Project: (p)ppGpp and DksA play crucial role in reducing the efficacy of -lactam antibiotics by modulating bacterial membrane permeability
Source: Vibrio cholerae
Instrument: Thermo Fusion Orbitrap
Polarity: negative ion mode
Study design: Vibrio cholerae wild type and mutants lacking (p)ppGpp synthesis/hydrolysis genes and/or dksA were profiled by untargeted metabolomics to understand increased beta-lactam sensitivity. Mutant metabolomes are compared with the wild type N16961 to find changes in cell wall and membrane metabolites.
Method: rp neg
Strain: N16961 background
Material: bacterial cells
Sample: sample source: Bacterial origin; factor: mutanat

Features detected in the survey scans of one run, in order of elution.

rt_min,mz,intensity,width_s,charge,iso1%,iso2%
10.75,343.156,5.4e3,7,-,-,-
10.75,153.868,5.2e3,9,-,-,-
10.78,395.275,2.3e4,7,-,-,-
10.78,421.188,1.8e4,7,-,-,-
10.78,438.263,1.2e4,11,-,-,-
10.78,467.315,1.2e4,7,-,-,-
10.78,173.003,7.6e3,91,-,-,-
10.81,311.240,1.9e4,11,-,-,-
10.81,321.210,9.7e3,7,-,-,-
10.81,425.149,8.0e3,12,-,-,-
10.81,92.008,6.5e3,39,-,-,-
10.84,299.260,2.6e4,9,-,-,-
10.84,751.488,1.3e4,14,-,-,-
10.84,437.004,5.8e3,20,-,-,-
10.87,674.476,2.4e4,16,1,38,-
10.87,537.320,1.2e4,7,-,-,-
10.87,746.452,9.6e3,28,-,-,-
10.87,319.039,8.4e3,80,-,-,-
10.87,327.164,8.3e3,12,-,-,-
10.87,617.419,7.6e3,25,-,-,-
10.87,515.014,7.0e3,39,-,-,-
10.87,92.996,5.4e3,25,-,-,-
10.87,696.480,5.3e3,18,-,-,-
10.87,497.005,5.0e3,20,-,-,-
10.90,662.478,2.3e4,11,1,51,-
10.90,549.245,1.9e4,11,-,-,-
10.90,223.000,1.2e4,108,-,-,-
10.90,581.527,6.8e3,20,-,-,-
10.90,361.010,6.7e3,30,-,-,-
10.90,379.001,6.7e3,7,-,-,-
10.90,786.518,6.6e3,9,-,-,-
10.90,565.048,6.3e3,18,-,-,-
10.90,159.066,6.0e3,16,-,-,-
10.90,773.471,5.8e3,14,-,-,-
10.90,371.014,5.2e3,16,-,-,-
10.90,655.001,5.2e3,27,-,-,-
10.90,561.017,5.0e3,21,-,-,-
10.93,464.278,2.6e4,11,-,-,-
10.93,810.527,1.8e4,16,1,43,-
10.93,320.998,1.3e4,71,-,-,-
10.93,785.459,1.2e4,20,-,-,-
10.93,689.441,1.1e4,28,-,-,-
10.93,303.007,9.2e3,55,-,-,-
10.93,464.998,6.7e3,20,-,-,-
10.93,429.017,6.6e3,12,-,-,-
10.93,413.005,6.4e3,14,-,-,-
10.93,449.005,6.2e3,12,-,-,-
10.93,394.995,6.2e3,23,-,-,-
10.93,229.108,5.2e3,12,-,-,-
10.93,419.013,5.1e3,21,-,-,-
10.93,262.976,4.6e3,11,-,-,-
10.96,606.414,1.4e4,9,-,-,-
10.96,255.026,1.3e4,103,-,-,-
10.96,796.437,1.1e4,14,1,56,-
10.96,598.517,1.0e4,27,-,-,-
10.96,657.450,8.1e3,20,-,-,-
10.96,253.011,7.9e3,66,-,-,-
10.96,499.003,7.1e3,82,-,-,-
10.96,499.020,7.0e3,34,-,-,-
10.96,317.023,7.0e3,53,-,-,-
10.96,401.042,6.9e3,34,-,-,-
10.96,348.993,6.8e3,74,-,-,-
10.96,397.011,6.2e3,21,-,-,-
10.96,90.028,6.1e3,20,-,-,-
10.96,231.006,6.1e3,21,-,-,-
10.96,88.004,5.9e3,28,-,-,-
10.96,380.999,5.5e3,11,-,-,-
10.96,72.993,5.2e3,23,-,-,-
10.96,734.507,5.1e3,18,-,-,-
10.96,130.051,5.1e3,41,-,-,-
10.96,406.995,4.7e3,14,-,-,-
10.99,389.210,8.5e3,51,-,-,-
10.99,267.006,7.4e3,25,-,-,-
10.99,314.988,6.6e3,50,-,-,-
10.99,567.007,6.6e3,20,-,-,-
10.99,723.457,6.3e3,9,-,-,-
10.99,283.138,5.1e3,18,-,-,-
11.02,338.188,1.2e4,25,-,-,-
11.02,293.244,1.0e4,7,-,-,-
11.02,636.388,5.5e3,7,-,-,-
11.02,349.013,5.4e3,21,-,-,-
11.04,529.305,3.8e4,9,1,32,-
11.04,321.221,2.0e4,7,-,-,-
11.04,77.140,1.5e4,7,-,-,-
11.07,335.190,2.5e4,9,-,-,-
11.07,323.629,1.6e4,19,-,-,-
11.07,326.751,1.6e4,14,-,-,-
11.07,165.019,1.0e4,80,-,-,-
11.07,986.653,8.5e3,16,1,57,-
11.07,416.999,6.2e3,20,-,-,-
11.10,683.493,3.8e4,7,-,-,-
11.10,325.112,3.7e4,16,1,23,-
11.10,325.129,2.2e4,12,-,-,-
11.10,325.252,2.0e4,11,-,-,-
11.10,325.260,2.0e4,18,-,-,-
11.10,573.332,1.9e4,9,-,-,-
11.10,410.236,6.2e3,7,-,-,-
11.10,133.014,5.7e3,11,-,-,-
11.10,90.995,4.6e3,12,-,-,-
11.13,323.635,1.6e4,12,-,-,-
11.13,326.745,1.6e4,12,-,-,-
11.13,81.421,9.3e3,11,-,-,-
11.13,341.179,8.6e3,14,-,-,-
11.16,461.159,3.1e4,11,-,-,-
11.16,325.116,2.0e4,9,-,-,-
11.16,325.254,1.7e4,12,-,-,-
11.16,325.238,1.4e4,16,-,-,-
11.16,136.892,1.4e4,16,-,-,-
11.16,383.143,1.2e4,14,-,-,-
11.16,410.162,1.0e4,18,-,-,-
11.16,455.142,8.6e3,16,-,-,-
11.16,339.008,6.2e3,21,-,-,-
11.19,325.123,1.2e4,12,-,-,-
11.19,325.245,1.1e4,18,-,-,-
11.19,666.061,8.5e3,12,-,-,-
11.19,221.004,6.3e3,62,-,-,-
11.19,130.929,5.4e3,11,-,-,-
11.22,369.220,3.8e4,7,-,-,-
11.22,173.926,1.7e4,35,-,-,-
11.22,274.996,8.3e3,50,-,-,-
11.22,316.987,5.5e3,14,-,-,-
11.25,643.435,1.6e4,21,1,36,-
11.25,756.555,9.1e3,14,-,-,-
11.25,533.042,6.1e3,19,-,-,-
11.28,722.495,3.0e4,48,-,-,-
11.28,782.496,2.3e4,18,1,48,-
11.28,666.444,1.9e4,32,-,-,-
11.28,703.512,1.7e4,43,-,-,-
11.28,129.936,1.5e4,34,-,-,-
11.28,777.596,1.1e4,35,1,67,-
11.28,271.001,1.0e4,48,-,-,-
11.28,252.991,8.0e3,66,-,-,-
11.28,585.329,7.7e3,9,-,-,-
11.28,761.459,7.0e3,37,-,-,-
11.28,246.981,6.3e3,28,-,-,-
11.28,579.027,5.8e3,34,-,-,-
11.28,543.008,4.9e3,9,-,-,-
11.31,676.456,2.6e4,11,-,-,-
11.31,435.211,1.9e4,9,-,-,-
11.31,127.001,1.1e4,105,-,-,-
11.31,531.009,9.6e3,39,-,-,-
11.31,702.433,9.5e3,12,-,-,-
11.31,605.005,8.1e3,41,-,-,-
11.31,549.017,7.7e3,57,-,-,-
11.31,379.001,7.3e3,23,-,-,-
11.31,533.005,6.9e3,57,-,-,-
11.31,421.011,6.5e3,19,-,-,-
11.31,207.103,6.0e3,30,-,-,-
11.31,90.995,6.0e3,28,-,-,-
11.31,205.029,6.0e3,69,-,-,-
11.31,669.017,5.8e3,32,-,-,-
11.31,356.979,5.5e3,25,-,-,-
11.34,307.195,2.8e4,11,-,-,-
11.34,349.242,2.7e4,14,-,-,-
11.34,305.023,1.6e4,66,-,-,-
11.34,300.992,1.3e4,62,-,-,-
11.34,370.995,1.2e4,69,-,-,-
11.34,401.006,1.1e4,39,-,-,-
11.34,224.996,1.0e4,52,-,-,-
11.34,386.990,1.0e4,73,-,-,-
11.34,417.017,9.8e3,44,-,-,-
11.34,279.007,9.7e3,46,-,-,-
11.34,356.999,7.7e3,41,-,-,-
11.34,563.032,7.6e3,18,-,-,-
11.34,329.004,7.6e3,51,-,-,-
11.34,152.997,7.3e3,73,-,-,-
11.34,337.010,6.7e3,55,-,-,-
11.34,531.026,6.7e3,18,-,-,-
11.34,503.015,6.7e3,12,-,-,-
11.34,317.003,6.6e3,16,-,-,-
11.34,392.997,6.1e3,12,-,-,-
11.34,274.993,5.7e3,16,-,-,-
11.34,158.987,5.0e3,14,-,-,-
11.37,702.508,3.4e4,46,-,-,-
11.37,667.383,1.4e4,7,-,-,-
11.37,351.009,1.3e4,76,-,-,-
11.37,483.008,1.0e4,48,-,-,-
11.37,289.008,9.3e3,55,-,-,-
11.37,597.018,8.7e3,34,-,-,-
11.37,547.021,8.6e3,50,-,-,-
11.37,567.007,8.4e3,34,-,-,-
11.37,91.014,8.0e3,48,-,-,-
11.37,340.984,7.7e3,94,-,-,-
11.37,581.023,7.7e3,30,-,-,-
11.37,150.999,7.7e3,103,-,-,-
11.37,499.020,7.6e3,37,-,-,-
11.37,563.015,7.5e3,55,-,-,-
11.37,540.992,7.5e3,62,-,-,-
11.37,517.011,7.3e3,62,-,-,-
11.37,565.012,7.3e3,27,-,-,-
11.37,617.004,7.3e3,20,-,-,-
11.37,463.022,6.8e3,25,-,-,-
11.37,265.011,6.6e3,46,-,-,-
11.37,495.008,6.5e3,18,-,-,-
11.37,613.012,6.4e3,14,-,-,-
11.37,529.030,6.3e3,12,-,-,-
11.37,468.993,6.3e3,60,-,-,-
11.37,287.013,6.0e3,30,-,-,-
11.37,242.986,6.0e3,46,-,-,-
11.37,431.033,5.7e3,20,-,-,-
